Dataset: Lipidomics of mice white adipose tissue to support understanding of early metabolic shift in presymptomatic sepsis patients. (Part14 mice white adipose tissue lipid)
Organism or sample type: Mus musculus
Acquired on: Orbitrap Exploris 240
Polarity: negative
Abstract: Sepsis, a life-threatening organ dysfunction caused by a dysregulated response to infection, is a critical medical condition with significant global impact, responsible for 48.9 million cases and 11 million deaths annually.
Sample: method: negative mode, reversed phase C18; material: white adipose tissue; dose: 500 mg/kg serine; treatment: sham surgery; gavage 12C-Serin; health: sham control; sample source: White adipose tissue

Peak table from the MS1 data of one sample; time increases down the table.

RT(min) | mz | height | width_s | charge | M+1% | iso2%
8.11 | 1038.129 | 2.3e5 | 10 | 1 | 91 | -
8.11 | 1108.109 | 1.7e5 | 12 | 1 | 72 | -
8.11 | 1101.135 | 1.7e5 | 10 | 1 | 91 | 50
8.11 | 1118.138 | 1.6e5 | 8 | 1 | 53 | -
8.11 | 1091.180 | 1.2e5 | 12 | 1 | 70 | -
8.11 | 1049.157 | 1.2e5 | 5 | - | - | -
8.11 | 706.819 | 1.0e5 | 6 | - | - | -
8.11 | 1036.161 | 9.0e4 | 7 | - | - | -
8.11 | 1067.134 | 8.9e4 | 12 | - | - | -
8.11 | 1035.160 | 8.0e4 | 6 | - | - | -
8.11 | 508.122 | 8.0e4 | 6 | - | - | -
8.11 | 592.837 | 7.7e4 | 8 | - | - | -
8.11 | 579.070 | 7.0e4 | 6 | - | - | -
8.11 | 1007.152 | 6.9e4 | 7 | - | - | -
8.11 | 227.494 | 6.7e4 | 14 | - | - | -
8.12 | 203.087 | 4.0e5 | 14 | - | - | -
8.12 | 1055.091 | 3.8e5 | 10 | - | - | -
8.12 | 240.059 | 3.6e5 | 6 | - | - | -
8.12 | 1071.065 | 3.4e5 | 11 | 1 | 87 | -
8.12 | 968.099 | 3.0e5 | 11 | 1 | 65 | -
8.12 | 1065.127 | 1.6e5 | 9 | - | - | -
8.12 | 956.073 | 1.6e5 | 10 | - | - | -
8.12 | 1077.103 | 1.4e5 | 12 | - | - | -
8.12 | 1087.130 | 1.2e5 | 12 | - | - | -
8.12 | 576.863 | 1.1e5 | 14 | - | - | -
8.12 | 456.862 | 9.8e4 | 14 | - | - | -
8.12 | 994.202 | 9.4e4 | 7 | - | - | -
8.12 | 976.231 | 8.9e4 | 5 | - | - | -
8.12 | 654.808 | 6.9e4 | 5 | - | - | -
8.12 | 1037.605 | 6.4e4 | 7 | - | - | -
8.13 | 1067.068 | 4.5e5 | 10 | - | - | -
8.13 | 1028.097 | 3.3e5 | 9 | - | - | -
8.13 | 461.116 | 2.4e5 | 9 | - | - | -
8.13 | 224.028 | 2.0e5 | 6 | - | - | -
8.13 | 1063.227 | 1.4e5 | 9 | - | - | -
8.13 | 203.074 | 1.4e5 | 15 | - | - | -
8.13 | 1063.126 | 1.4e5 | 10 | - | - | -
8.13 | 225.025 | 1.4e5 | 7 | - | - | -
8.13 | 832.510 | 1.2e5 | 12 | - | - | -
8.13 | 1084.129 | 1.1e5 | 12 | - | - | -
8.13 | 997.197 | 8.8e4 | 10 | 1 | 68 | -
8.13 | 524.849 | 7.6e4 | 5 | - | - | -
8.14 | 977.231 | 4.2e5 | 8 | 1 | 78 | -
8.14 | 971.223 | 3.5e5 | 8 | 1 | 60 | -
8.14 | 1110.106 | 1.8e5 | 12 | 1 | 74 | -
8.14 | 1100.133 | 1.6e5 | 10 | - | - | -
8.14 | 1090.184 | 1.6e5 | 10 | - | - | -
8.14 | 388.097 | 1.6e5 | 6 | - | - | -
8.14 | 976.131 | 1.5e5 | 11 | 1 | 78 | 47
8.14 | 1072.181 | 1.2e5 | 9 | - | - | -
8.14 | 507.121 | 1.2e5 | 5 | - | - | -
8.14 | 1048.160 | 1.1e5 | 5 | - | - | -
8.14 | 1071.180 | 1.1e5 | 5 | - | - | -
8.14 | 265.148 | 7.8e4 | 4 | - | - | -
8.14 | 1039.201 | 7.7e4 | 4 | - | - | -
8.14 | 463.114 | 7.6e4 | 7 | - | - | -
8.14 | 491.359 | 7.2e4 | 18 | - | - | -
8.15 | 1067.206 | 1.9e5 | 9 | - | - | -
8.15 | 1086.127 | 1.5e5 | 10 | - | - | -
8.15 | 996.125 | 1.3e5 | 6 | - | - | -
8.15 | 957.075 | 1.2e5 | 9 | - | - | -
8.15 | 1134.148 | 1.1e5 | 10 | 1 | 81 | -
8.15 | 1120.137 | 9.5e4 | 10 | - | - | -
8.15 | 1132.150 | 9.4e4 | 10 | 1 | 91 | -
8.16 | 966.102 | 2.9e5 | 11 | 1 | 78 | -
8.16 | 1085.129 | 1.1e5 | 12 | - | - | -
8.16 | 418.894 | 8.4e4 | 7 | - | - | -
8.16 | 624.979 | 8.4e4 | 5 | - | - | -
8.16 | 232.764 | 6.5e4 | 24 | - | - | -
8.18 | 320.886 | 1.2e5 | 112 | - | - | -
8.18 | 623.980 | 7.1e4 | 4 | - | - | -
8.18 | 628.994 | 6.5e4 | 7 | - | - | -
8.19 | 894.480 | 7.6e4 | 13 | - | - | -
8.19 | 803.196 | 6.0e4 | 10 | - | - | -
8.20 | 958.062 | 2.1e5 | 12 | - | - | -
8.20 | 833.514 | 6.2e4 | 7 | - | - | -
8.20 | 557.816 | 6.1e4 | 13 | - | - | -
8.21 | 960.052 | 2.6e5 | 8 | - | - | -
8.21 | 1057.520 | 8.4e4 | 9 | - | - | -
8.22 | 791.143 | 2.6e5 | 8 | 1 | 60 | 24
8.22 | 860.186 | 9.6e4 | 7 | 1 | 84 | -
8.22 | 814.593 | 7.9e4 | 7 | 1 | 55 | -
8.22 | 594.123 | 6.1e4 | 13 | - | - | -
8.23 | 866.594 | 2.6e5 | 9 | 1 | 31 | -
8.23 | 766.529 | 2.2e5 | 9 | 1 | 24 | -
8.23 | 901.180 | 8.1e4 | 7 | - | - | -
8.23 | 877.214 | 6.4e4 | 11 | - | - | -
8.24 | 927.561 | 3.0e5 | 9 | 1 | 53 | -
8.24 | 815.178 | 2.2e5 | 7 | 1 | 78 | 69
8.24 | 961.053 | 1.9e5 | 9 | 1 | 75 | -
8.24 | 959.060 | 1.8e5 | 13 | - | - | -
8.24 | 920.082 | 1.4e5 | 6 | 1 | 74 | -
8.24 | 970.091 | 1.2e5 | 18 | 1 | 79 | 47
8.24 | 849.564 | 8.5e4 | 8 | - | - | -
8.24 | 896.563 | 7.2e4 | 14 | - | - | -
8.24 | 359.973 | 6.9e4 | 15 | - | - | -
8.25 | 789.144 | 4.4e5 | 7 | 1 | 76 | -
8.25 | 787.574 | 2.0e5 | 9 | 1 | 42 | 32
8.25 | 930.112 | 1.3e5 | 7 | 1 | 84 | -
8.25 | 1063.536 | 8.2e4 | 8 | - | - | -
8.25 | 855.560 | 8.1e4 | 7 | - | - | -
8.25 | 982.087 | 6.6e4 | 7 | - | - | -
8.26 | 796.597 | 3.8e5 | 9 | - | - | -
8.26 | 748.135 | 3.0e5 | 8 | 1 | 43 | 12
8.26 | 899.183 | 2.6e5 | 8 | 1 | 53 | -
8.26 | 995.548 | 2.0e5 | 9 | 1 | 44 | -
8.26 | 933.578 | 1.5e5 | 11 | - | - | -
8.26 | 892.171 | 1.5e5 | 9 | 1 | 62 | 50
8.26 | 859.185 | 1.3e5 | 6 | - | - | -
8.26 | 228.960 | 8.1e4 | 16 | - | - | -
8.26 | 607.328 | 8.0e4 | 32 | 1 | 47 | -
8.26 | 988.531 | 6.8e4 | 5 | - | - | -
8.27 | 567.088 | 1.7e5 | 7 | 1 | 57 | -
8.27 | 952.178 | 1.5e5 | 8 | - | - | -
8.27 | 521.083 | 1.2e5 | 8 | - | - | -
8.27 | 876.158 | 7.5e4 | 10 | - | - | -
8.27 | 522.083 | 7.0e4 | 7 | - | - | -
8.27 | 913.457 | 6.3e4 | 8 | - | - | -
8.27 | 513.168 | 6.1e4 | 10 | - | - | -
8.28 | 844.465 | 1.7e5 | 9 | 1 | 47 | -
8.30 | 782.495 | 2.9e5 | 9 | 1 | 44 | 15
8.30 | 854.591 | 8.5e4 | 9 | - | - | -
8.31 | 223.839 | 1.1e5 | 140 | - | - | -
8.31 | 618.221 | 8.9e4 | 31 | - | - | -
8.31 | 850.482 | 8.5e4 | 9 | - | - | -
8.31 | 973.422 | 6.0e4 | 5 | - | - | -
8.32 | 667.141 | 1.9e5 | 9 | - | - | -
8.32 | 912.453 | 1.3e5 | 9 | - | - | -
8.32 | 626.252 | 7.7e4 | 26 | 1 | 53 | -
8.32 | 569.087 | 6.5e4 | 8 | - | - | -
8.33 | 229.921 | 3.7e5 | 141 | - | - | -
8.33 | 212.911 | 2.0e5 | 4 | - | - | -
8.33 | 205.988 | 1.1e5 | 18 | - | - | -
8.33 | 225.798 | 1.1e5 | 4 | - | - | -
8.33 | 669.140 | 9.3e4 | 9 | 1 | 52 | -
8.34 | 902.113 | 1.3e5 | 9 | 1 | 59 | 43
8.35 | 892.084 | 2.2e5 | 9 | 1 | 76 | 88
8.35 | 668.142 | 1.1e5 | 10 | - | - | -
8.35 | 884.053 | 8.3e4 | 9 | 1 | 61 | 71
8.36 | 810.564 | 6.7e4 | 10 | 1 | 62 | -
8.37 | 876.469 | 7.3e4 | 9 | - | - | -
8.37 | 882.056 | 6.4e4 | 9 | 1 | 87 | -
8.38 | 814.501 | 1.2e5 | 9 | 1 | 51 | -
8.43 | 992.072 | 6.4e4 | 10 | - | - | -
8.47 | 993.073 | 6.3e4 | 9 | 1 | 76 | -
8.49 | 677.480 | 6.0e4 | 9 | 1 | 28 | -
8.50 | 212.911 | 9.6e4 | 3 | - | - | -
8.50 | 760.336 | 9.2e4 | 9 | 1 | 44 | 25
8.52 | 758.338 | 1.4e5 | 9 | - | - | -
8.52 | 752.304 | 1.2e5 | 9 | 1 | 37 | -
8.53 | 748.309 | 3.7e5 | 9 | 1 | 41 | 100
8.53 | 798.482 | 6.5e4 | 9 | - | - | -
8.55 | 870.481 | 1.9e5 | 9 | 1 | 46 | 18
8.56 | 808.510 | 3.0e5 | 10 | 1 | 48 | 13
8.56 | 418.071 | 9.0e4 | 124 | - | - | -
8.57 | 938.467 | 1.2e5 | 9 | 1 | 52 | 17
8.57 | 876.499 | 9.5e4 | 9 | 1 | 42 | -
8.57 | 1000.439 | 5.9e4 | 11 | 1 | 44 | -
8.61 | 1107.980 | 8.9e4 | 9 | 1 | 67 | 60
8.62 | 772.528 | 1.4e5 | 11 | 1 | 46 | -
8.67 | 218.817 | 8.9e4 | 47 | - | - | -
8.75 | 352.853 | 2.0e5 | 3 | - | - | -
8.75 | 212.911 | 8.9e4 | 3 | - | - | -
8.75 | 225.798 | 7.6e4 | 3 | - | - | -
8.82 | 242.898 | 1.0e5 | 117 | - | - | -
8.82 | 200.859 | 8.8e4 | 5 | - | - | -
8.83 | 212.911 | 1.2e5 | 3 | - | - | -
8.83 | 341.913 | 7.9e4 | 23 | - | - | -
8.87 | 232.764 | 6.2e4 | 55 | - | - | -
8.88 | 709.551 | 2.0e5 | 9 | 1 | 46 | 10
8.95 | 816.575 | 2.8e5 | 12 | 1 | 53 | -
8.97 | 672.497 | 1.4e5 | 11 | 1 | 46 | 15
8.98 | 1088.127 | 9.7e4 | 10 | - | - | -
9.01 | 771.484 | 1.7e5 | 8 | 1 | 53 | -
9.01 | 494.106 | 1.4e5 | 139 | - | - | -
9.01 | 775.457 | 1.0e5 | 8 | 1 | 51 | -
9.01 | 828.361 | 7.0e4 | 9 | 1 | 71 | -
9.01 | 626.253 | 6.2e4 | 30 | - | - | -
9.02 | 703.496 | 2.5e5 | 7 | 1 | 47 | 10
9.02 | 1087.128 | 1.6e5 | 9 | - | - | -
9.02 | 1085.128 | 1.3e5 | 11 | 1 | 100 | -
9.02 | 797.331 | 1.2e5 | 9 | 1 | 53 | 86
9.02 | 212.911 | 8.7e4 | 4 | - | - | -
9.03 | 784.353 | 4.2e5 | 8 | 1 | 45 | 80
9.03 | 778.320 | 3.9e5 | 9 | 1 | 40 | 17
9.03 | 818.332 | 9.7e4 | 9 | 1 | 57 | 94
9.03 | 772.330 | 8.0e4 | 8 | 1 | 42 | -
9.03 | 702.500 | 6.3e4 | 9 | - | - | -
9.03 | 230.843 | 6.1e4 | 65 | - | - | -
9.06 | 616.224 | 1.0e5 | 53 | - | - | -
9.06 | 858.486 | 6.6e4 | 7 | 1 | 44 | -
9.06 | 800.328 | 6.3e4 | 9 | - | - | -
9.07 | 790.500 | 1.8e5 | 9 | 1 | 49 | -
9.07 | 299.866 | 1.1e5 | 136 | - | - | -
9.07 | 852.470 | 1.0e5 | 11 | 1 | 57 | -
9.08 | 920.457 | 6.5e4 | 9 | 1 | 67 | -
9.08 | 854.591 | 6.1e4 | 11 | 1 | 62 | -
9.09 | 819.156 | 1.1e5 | 9 | - | - | -
9.09 | 446.102 | 7.7e4 | 100 | - | - | -
9.10 | 818.158 | 1.1e5 | 11 | - | - | -
